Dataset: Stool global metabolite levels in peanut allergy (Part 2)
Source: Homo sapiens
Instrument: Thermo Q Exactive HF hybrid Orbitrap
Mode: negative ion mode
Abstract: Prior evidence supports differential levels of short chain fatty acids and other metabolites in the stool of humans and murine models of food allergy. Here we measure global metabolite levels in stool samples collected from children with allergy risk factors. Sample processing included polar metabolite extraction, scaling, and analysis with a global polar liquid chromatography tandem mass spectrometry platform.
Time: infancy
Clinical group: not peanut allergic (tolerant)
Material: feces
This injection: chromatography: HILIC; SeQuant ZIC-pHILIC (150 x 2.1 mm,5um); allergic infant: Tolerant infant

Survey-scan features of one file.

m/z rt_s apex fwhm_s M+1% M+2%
171.0657 252 5.9e4 12 - -
87.0077 252 4.6e4 22 - -
241.1191 254 1.7e5 69 - -
151.0395 254 7.9e4 9 - -
114.9352 254 5.6e4 23 - -
333.1453 254 4.2e4 20 - -
80.9640 254 4.2e4 11 - -
130.0865 255 9.5e4 9 - -
114.0550 255 7.9e4 12 - -
83.0127 255 3.9e4 20 - -
262.5714 255 3.8e4 14 - -
276.1069 255 3.7e4 12 - -
135.0156 257 1.1e5 31 - -
98.0237 257 8.9e4 12 - -
199.0604 257 6.2e4 17 - -
101.2825 257 4.3e4 28 - -
249.1495 257 3.9e4 14 - -
100.8190 258 1.6e5 17 - -
80.0107 258 7.6e4 29 - -
132.0480 258 6.3e4 23 - -
247.1184 258 5.2e4 17 - -
153.0315 258 4.9e4 12 - -
275.1038 259 1.9e5 39 - -
204.1236 259 1.6e5 29 - -
253.0717 259 1.3e5 33 - -
233.1663 259 1.2e5 8 - -
91.0697 259 9.2e4 37 - -
167.0707 259 5.0e4 15 - -
243.0982 259 4.3e4 14 - -
96.9764 259 4.3e4 9 - -
180.0152 261 2.1e5 28 - -
114.0551 261 9.9e4 22 - -
135.0730 261 9.6e4 28 - -
94.0286 261 9.1e4 22 - -
109.0286 261 8.8e4 8 - -
166.9568 261 6.3e4 31 - -
122.0319 261 6.0e4 11 - -
100.0395 261 4.6e4 6 - -
213.0875 261 4.4e4 16 - -
225.0403 261 4.3e4 14 - -
272.0597 263 1.5e5 37 - -
98.0237 263 8.0e4 16 - -
317.0512 263 5.7e4 28 - -
216.1430 263 3.8e4 19 - -
101.0236 264 9.2e4 14 - -
91.0382 264 9.1e4 28 - -
139.0222 264 5.2e4 10 - -
86.0236 264 4.4e4 8 - -
98.0602 264 4.0e4 14 - -
75.0077 264 3.8e4 28 - -
133.0863 266 1.4e5 17 - -
126.0164 266 7.4e4 29 - -
169.0975 266 3.8e4 20 - -
215.1397 268 2.4e5 62 - -
201.0399 268 8.0e4 18 - -
286.1775 268 7.6e4 33 - -
164.8992 268 6.8e4 15 - -
123.0554 268 6.6e4 15 - -
198.0226 268 5.4e4 13 - -
212.0559 268 5.3e4 13 - -
245.1393 268 5.2e4 33 - -
196.4051 268 4.6e4 10 - -
107.8747 268 4.1e4 27 - -
162.9021 269 1.5e5 13 - -
101.0699 269 1.2e5 16 - -
198.0772 269 9.8e4 30 - -
130.0866 269 8.5e4 22 - -
235.1105 269 7.1e4 18 - -
241.6006 269 5.6e4 27 - -
171.0290 269 5.0e4 10 - -
85.0283 269 4.4e4 8 - -
158.0816 271 2.2e5 48 - -
103.0656 271 1.4e5 17 - -
91.0388 271 1.2e5 16 - -
101.0490 271 1.0e5 16 - -
148.0397 271 7.8e4 11 - -
150.0012 271 7.0e4 15 - -
83.0238 271 6.9e4 8 - -
103.0665 271 6.6e4 14 - -
171.1020 271 6.5e4 18 - -
103.9979 271 5.8e4 14 - -
170.0814 271 5.2e4 16 - -
361.2230 271 5.2e4 19 - -
297.0981 271 4.3e4 13 - -
107.8768 271 4.2e4 10 - -
261.0618 271 4.2e4 22 - -
253.1194 271 3.9e4 21 - -
144.0447 271 3.9e4 25 - -
226.1194 272 1.9e5 31 - -
285.0550 272 1.8e5 51 - -
157.1227 272 1.7e5 64 - -
115.0755 272 1.6e5 13 - -
101.3013 272 1.4e5 33 - -
395.1937 272 7.6e4 15 - -
474.2077 272 6.4e4 5 - -
181.0535 272 6.1e4 24 - -
127.0392 272 5.8e4 16 - -
213.1242 272 5.5e4 19 - -
132.0559 272 5.0e4 14 - -
86.3623 272 3.8e4 19 - -
185.0926 274 2.1e5 60 - -
100.8191 274 1.3e5 16 - -
308.0702 274 1.1e5 26 - -
162.9025 274 1.0e5 16 - -
262.0711 274 9.5e4 10 - -
381.2281 274 6.9e4 26 - -
137.0236 274 6.5e4 26 - -
249.1355 274 6.0e4 13 - -
101.0230 276 1.1e5 11 - -
101.0711 276 1.0e5 10 - -
94.0289 276 9.8e4 31 - -
215.1032 276 7.7e4 30 - -
98.0237 276 7.1e4 26 - -
222.5926 276 6.6e4 18 - -
189.0300 276 6.5e4 28 - -
485.2215 276 6.4e4 20 - -
101.0971 276 5.9e4 6 - -
231.5488 276 5.8e4 19 - -
116.9335 276 5.3e4 6 - -
303.1533 276 5.1e4 19 - -
367.1984 276 4.6e4 13 - -
190.0538 277 1.9e5 46 - -
315.1239 277 1.9e5 56 - -
118.0579 277 1.1e5 11 - -
242.0819 277 8.5e4 14 - -
186.0766 277 7.5e4 28 - -
304.0787 277 7.1e4 14 - -
161.0814 277 6.8e4 6 - -
127.0505 277 6.5e4 16 - -
223.1086 277 6.3e4 8 - -
123.9013 277 5.7e4 10 - -
95.9790 277 5.7e4 16 - -
232.0284 277 5.2e4 22 - -
260.1139 277 5.1e4 23 - -
216.0877 277 4.6e4 10 - -
273.0626 277 4.4e4 14 - -
209.0925 277 4.3e4 13 - -
312.1567 277 4.2e4 16 - -
133.0863 279 1.3e5 22 - -
111.0191 279 9.9e4 25 - -
227.1397 279 9.6e4 48 - -
271.6255 279 8.1e4 22 - -
116.9337 279 7.2e4 8 - -
342.1669 279 7.0e4 16 - -
257.0602 279 7.0e4 14 - -
235.1701 279 6.9e4 39 - -
171.0657 279 5.7e4 8 - -
322.1489 279 5.5e4 17 - -
166.0505 279 5.1e4 11 - -
143.0342 279 5.1e4 19 - -
161.0270 279 4.6e4 8 - -
245.0925 279 4.5e4 14 - -
291.1441 279 4.5e4 17 - -
489.1982 279 4.3e4 16 - -
174.9852 279 4.2e4 11 - -
395.2082 279 4.1e4 8 - -
166.0537 280 2.1e5 44 - -
246.0075 280 1.6e5 33 - -
189.0403 280 7.3e4 11 - -
300.1090 280 6.9e4 23 - -
357.2145 280 6.8e4 13 - -
158.0453 280 5.5e4 10 - -
190.0505 280 4.5e4 44 - -
468.2201 280 4.1e4 20 - -
114.9354 282 1.2e5 11 - -
257.0664 282 9.3e4 28 - -
153.0552 282 7.3e4 13 - -
129.0914 282 7.0e4 9 - -
189.0305 282 6.6e4 14 - -
201.0876 282 4.3e4 38 - -
249.0976 282 4.0e4 13 - -
330.1308 283 7.4e4 47 - -
123.0555 283 6.8e4 23 - -
214.0717 283 5.3e4 23 - -
128.0345 283 5.1e4 14 - -
87.0077 283 4.9e4 20 - -
504.1780 283 4.2e4 22 - -
375.1776 283 4.0e4 17 - -
315.1449 285 1.8e5 33 - -
255.0443 285 1.5e5 45 - -
115.0755 285 1.4e5 15 - -
267.1462 285 1.1e5 31 - -
247.0456 285 1.1e5 50 - -
142.0504 285 1.1e5 25 - -
197.0926 285 9.5e4 33 - -
100.8190 285 8.7e4 8 - -
259.6600 285 7.5e4 9 - -
75.0441 285 6.6e4 8 - -
232.2618 285 6.4e4 14 - -
145.0500 285 6.1e4 8 - -
101.0236 285 5.9e4 18 - -
136.0478 285 5.9e4 7 - -
127.0393 285 5.6e4 20 - -
285.0729 285 5.6e4 9 - -
274.1293 285 5.2e4 9 - -
320.1350 285 4.7e4 14 - -
297.1035 285 4.2e4 17 - -
288.0878 285 4.2e4 14 - -
200.0562 285 3.9e4 23 - -
150.0304 285 3.8e4 21 - -
280.1056 285 3.8e4 19 - -
153.0661 287 1.8e5 26 - -
467.2159 287 1.8e5 25 - -
241.0828 287 1.8e5 28 - -
290.1245 287 9.5e4 55 - -
171.1385 287 9.1e4 38 - -
198.0403 287 7.7e4 19 - -
239.1033 287 6.2e4 12 - -
189.0748 287 5.9e4 17 - -
233.9515 287 5.7e4 14 - -
161.0450 287 5.2e4 23 - -
206.5574 287 4.7e4 15 - -
95.0240 287 4.2e4 20 - -
90.0267 287 3.8e4 20 - -
144.9748 288 2.0e5 30 - -
255.2327 288 1.8e5 135 - -
300.1566 288 1.4e5 33 - -
113.0234 288 9.8e4 15 - -
161.0813 288 8.4e4 15 - -
96.9688 288 7.3e4 14 - -
270.0984 288 6.1e4 17 - -
175.0606 288 4.8e4 14 - -
295.0788 288 4.2e4 12 - -
120.0196 288 4.2e4 6 - -
389.1934 288 4.1e4 8 - -
130.0501 288 4.0e4 27 - -
167.0456 290 2.2e5 38 - -
117.0774 290 7.6e4 28 - -
187.0605 290 7.5e4 23 - -
256.1190 290 4.6e4 9 - -
132.0559 290 3.7e4 9 - -
153.0664 291 2.0e5 28 - -
116.0708 291 1.1e5 17 - -
346.1617 291 9.6e4 31 - -
218.1030 291 9.6e4 22 - -
343.1985 291 9.6e4 14 - -
126.0382 291 8.6e4 7 - -
170.0816 291 8.3e4 31 - -
257.1141 291 7.1e4 30 - -
129.0551 291 6.9e4 15 - -
220.0611 291 4.8e4 17 - -
435.2363 291 4.4e4 6 - -
121.0122 291 4.3e4 6 - -
124.0397 291 4.1e4 19 - -
334.1510 291 4.0e4 18 - -
187.0718 291 4.0e4 25 - -
169.0975 291 3.9e4 12 - -
118.0583 293 1.2e5 12 - -
208.0977 293 8.8e4 28 - -
114.9355 293 6.4e4 17 - -
80.9639 293 3.8e4 12 - -
233.0669 293 3.8e4 11 - -
287.1245 293 3.7e4 11 - -
261.0881 294 8.5e4 19 - -
151.0395 294 6.8e4 9 - -
202.1082 294 6.2e4 11 - -
581.2963 294 6.0e4 12 - -
117.0323 294 5.4e4 9 - -
213.0763 294 5.0e4 12 - -
328.1513 294 4.7e4 20 - -
165.0401 294 4.7e4 14 - -
90.9702 294 4.3e4 11 - -
174.0484 294 4.0e4 28 - -
126.0552 294 3.9e4 22 - -
324.1563 295 1.6e5 47 - -
216.0774 295 1.1e5 29 - -
198.0770 295 9.8e4 22 - -
298.1228 295 7.4e4 18 - -
215.0558 295 6.5e4 31 - -
174.0227 295 5.3e4 14 - -
221.0932 295 5.2e4 17 - -
126.0163 295 5.0e4 23 - -
229.0716 295 4.8e4 16 - -
224.0924 295 4.6e4 14 - -
152.0823 297 1.9e5 23 - -
133.0862 297 1.3e5 24 - -
176.0380 297 1.3e5 28 - -
83.0127 297 1.0e5 15 - -
92.0204 297 8.5e4 7 - -
168.0118 297 8.3e4 26 - -
125.0598 297 7.4e4 15 - -
245.1142 297 6.6e4 23 - -
74.9896 297 6.4e4 27 - -
86.3649 297 6.0e4 15 - -
107.8824 297 5.9e4 18 - -
301.1654 297 4.5e4 17 - -
290.1445 299 1.6e5 25 - -
91.0541 299 1.5e5 14 - -
272.1616 299 8.2e4 20 - -
229.1188 299 6.6e4 14 - -
255.1367 299 6.2e4 21 - -
179.0378 299 5.5e4 25 - -
212.0016 300 1.1e5 10 - -
88.0392 300 1.0e5 18 - -
280.1188 300 8.5e4 29 - -
182.0815 300 7.6e4 17 - -
185.0447 300 6.6e4 11 - -
77.8009 300 5.0e4 27 - -
265.1192 302 1.3e5 34 - -
244.1178 302 1.2e5 39 - -
200.0922 302 1.1e5 24 - -
230.1392 302 8.2e4 19 - -
241.0713 302 7.1e4 6 - -
203.1282 302 7.0e4 10 - -
128.0343 302 6.8e4 10 - -
87.0347 303 2.1e5 25 - -
114.0547 303 2.0e5 24 - -
212.1035 303 1.3e5 14 - -
316.1261 303 1.3e5 15 - -
230.0667 303 8.2e4 6 - -
121.7857 303 3.8e4 21 - -
113.0346 305 2.1e5 11 - -
302.1719 305 1.5e5 38 - -
143.1069 305 1.4e5 21 - -
229.5821 305 1.4e5 14 - -
297.1183 305 1.4e5 20 - -
172.0610 305 1.3e5 23 - -
286.1738 305 1.2e5 23 - -
169.0610 305 7.7e4 6 - -
131.0341 305 5.7e4 26 - -
146.0273 305 4.0e4 27 - -
184.4896 305 4.0e4 13 - -
275.1125 307 2.4e5 21 - -
181.0502 307 2.0e5 14 - -
244.1124 307 1.9e5 25 - -
173.0450 307 1.8e5 15 - -
98.0234 307 1.0e5 10 - -
349.0770 307 9.6e4 12 - -
107.8805 307 8.8e4 16 - -
77.9424 307 7.9e4 26 - -
99.0439 307 3.9e4 11 - -
229.0811 308 2.2e5 9 - -
181.0499 308 2.1e5 24 - -
93.0336 308 2.0e5 15 - -
183.0765 308 1.6e5 32 - -
138.0552 308 1.3e5 7 - -
87.1018 308 8.7e4 23 - -
107.8774 310 9.4e4 7 - -
143.0702 310 9.0e4 9 - -
157.0498 310 7.3e4 6 - -
184.4768 310 4.2e4 12 - -
222.5927 310 3.8e4 18 - -
254.1273 311 1.8e5 23 - -
283.0820 311 1.5e5 23 - -
106.0400 311 1.5e5 27 - -
279.1349 311 1.3e5 40 - -
288.1564 311 4.2e4 15 - -
193.9945 312 2.1e5 25 - -
193.0840 312 1.9e5 8 - -
121.0285 312 1.9e5 21 - -
109.0397 312 1.0e5 10 - -
193.0499 312 5.0e4 23 - -
161.0447 312 4.6e4 10 - -
231.0505 312 4.5e4 17 - -
127.0753 314 2.4e5 22 - -
213.0334 314 2.2e5 29 - -
359.1569 314 2.1e5 45 - -
145.0498 314 1.5e5 17 - -
183.0771 314 1.4e5 27 - -
115.0753 314 1.4e5 21 - -
119.0489 314 1.2e5 13 - -
206.5574 314 5.0e4 27 - -
253.0571 315 1.8e5 26 - -
196.0610 315 1.7e5 29 - -
281.0932 315 1.2e5 30 - -
182.0287 315 1.2e5 20 - -
195.0294 315 9.6e4 12 - -
254.1148 315 8.8e4 18 - -
187.0367 315 5.8e4 8 - -
112.0394 315 5.1e4 17 - -
70.6949 315 4.6e4 20 - -
251.1119 315 4.3e4 23 - -
186.0223 317 1.7e5 32 - -
253.2025 317 1.6e5 26 - -
107.8739 317 9.8e4 10 - -
77.7448 317 4.8e4 37 - -
70.6945 317 4.6e4 30 - -
77.7903 317 4.5e4 17 - -
328.1512 317 3.9e4 24 - -
144.9746 318 1.6e5 29 - -
133.9905 318 1.2e5 14 - -
188.0556 318 9.9e4 9 - -
77.9393 318 4.8e4 27 - -
77.7329 318 4.5e4 22 - -
266.0668 318 4.2e4 38 - -
201.1124 318 3.8e4 10 - -
127.0757 320 2.3e5 27 - -
177.0220 320 2.0e5 24 - -
175.0967 320 1.6e5 16 - -
121.7812 320 9.4e4 13 - -
159.0610 320 8.5e4 8 - -
86.3602 320 8.4e4 18 - -
306.1572 320 5.6e4 29 - -
107.8755 320 5.1e4 16 - -
296.1139 320 4.6e4 17 - -
77.7339 320 3.8e4 21 - -
224.1034 321 2.0e5 14 - -
222.0912 321 1.9e5 7 - -
129.0549 321 1.1e5 10 - -
261.0883 321 1.1e5 5 - -
